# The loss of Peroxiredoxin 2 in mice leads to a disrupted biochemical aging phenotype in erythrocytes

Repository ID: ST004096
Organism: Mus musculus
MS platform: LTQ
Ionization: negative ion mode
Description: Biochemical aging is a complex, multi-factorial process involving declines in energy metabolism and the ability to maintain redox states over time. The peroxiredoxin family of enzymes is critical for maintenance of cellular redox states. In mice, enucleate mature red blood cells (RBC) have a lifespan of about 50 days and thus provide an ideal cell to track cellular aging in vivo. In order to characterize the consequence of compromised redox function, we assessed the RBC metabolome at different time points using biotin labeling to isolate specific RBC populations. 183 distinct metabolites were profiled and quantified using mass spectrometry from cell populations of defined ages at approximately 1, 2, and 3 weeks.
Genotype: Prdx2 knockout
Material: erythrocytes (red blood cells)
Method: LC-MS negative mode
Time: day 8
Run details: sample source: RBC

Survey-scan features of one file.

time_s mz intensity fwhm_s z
386 341.1 1.5e3 3 -
386 389.1 1.2e3 4 -
386 485.7 1.2e3 3 -
386 339.6 1.2e3 5 -
386 623.2 1.1e3 3 -
386 536.7 1.1e3 5 -
386 475.7 1.1e3 5 -
386 523.6 1.1e3 3 -
386 361.5 1.1e3 3 -
386 513.4 1.0e3 3 -
386 418.5 2.3e3 3 -
386 248.2 2.1e3 3 -
386 350.9 1.9e3 4 -
386 379.2 1.9e3 3 -
386 368.8 1.8e3 7 -
386 375.6 1.2e3 6 -
386 397.0 1.2e3 5 -
386 521.3 1.1e3 2 -
386 489.2 1.0e3 3 -
386 502.2 9.7e2 4 -
387 367.6 1.8e3 3 -
387 415.2 1.7e3 4 -
387 433.1 1.6e3 3 -
387 344.0 1.2e3 5 -
387 478.7 1.2e3 5 -
387 449.8 1.2e3 3 -
387 385.5 1.1e3 3 -
387 520.5 1.1e3 3 -
387 428.7 1.1e3 9 -
387 296.3 1.1e3 6 -
387 328.6 2.4e3 4 -
387 298.6 1.7e3 2 -
387 356.9 1.5e3 5 -
387 294.1 1.0e3 4 -
387 616.4 9.4e2 3 -
387 508.5 9.3e2 3 -
388 474.8 2.5e3 2 -
388 350.3 1.8e3 7 -
388 423.0 1.4e3 2 -
388 544.4 1.1e3 3 -
388 353.6 2.2e3 2 -
388 469.5 1.7e3 4 -
388 395.6 1.2e3 4 -
388 340.5 1.1e3 3 -
388 390.6 1.1e3 6 -
388 437.4 1.0e3 5 -
389 365.1 1.7e3 4 -
389 456.3 1.6e3 2 -
389 426.5 1.0e3 2 -
389 650.1 9.9e2 4 -
389 274.8 3.2e3 13 -
389 272.5 2.2e3 12 -
389 246.9 2.3e3 4 -
389 351.3 2.2e3 5 -
389 445.2 1.0e3 3 -
389 430.8 9.3e2 5 -
390 287.5 2.0e3 4 -
390 379.6 1.5e3 9 -
390 298.3 1.5e3 7 -
390 510.7 1.3e3 1 -
390 451.2 1.2e3 3 -
390 412.6 9.6e2 5 -
390 245.1 2.6e3 4 -
390 216.2 2.2e3 5 -
390 363.1 1.9e3 8 -
390 418.5 1.7e3 2 -
390 341.4 1.5e3 3 -
390 528.7 1.0e3 5 -
390 307.0 9.9e2 3 -
391 378.9 1.5e3 8 -
391 476.9 1.2e3 2 -
391 532.2 1.0e3 3 -
391 250.4 3.1e3 4 -
391 378.5 1.3e3 5 -
391 374.9 1.3e3 2 -
391 325.2 1.2e3 3 -
392 372.5 1.4e3 5 -
392 266.8 2.0e3 4 -
392 403.9 9.8e2 2 -
392 373.4 9.5e2 3 -
393 247.0 2.2e3 14 -
393 266.3 1.8e3 12 -
393 365.4 1.5e3 4 -
393 576.1 1.2e3 5 1
393 455.6 9.4e2 4 -
393 416.8 1.1e3 6 -
393 474.1 9.6e2 4 -
393 441.6 9.5e2 2 -
393 374.4 9.4e2 2 -
394 351.2 3.0e3 12 -
394 296.6 1.5e3 3 -
394 481.7 1.0e3 4 -
394 432.5 9.7e2 4 -
394 456.1 9.5e2 3 -
394 324.4 1.1e3 4 -
394 478.4 1.1e3 5 -
394 336.7 9.4e2 2 -
395 502.0 1.1e3 4 -
395 507.3 1.2e3 4 -
395 473.5 9.9e2 4 -
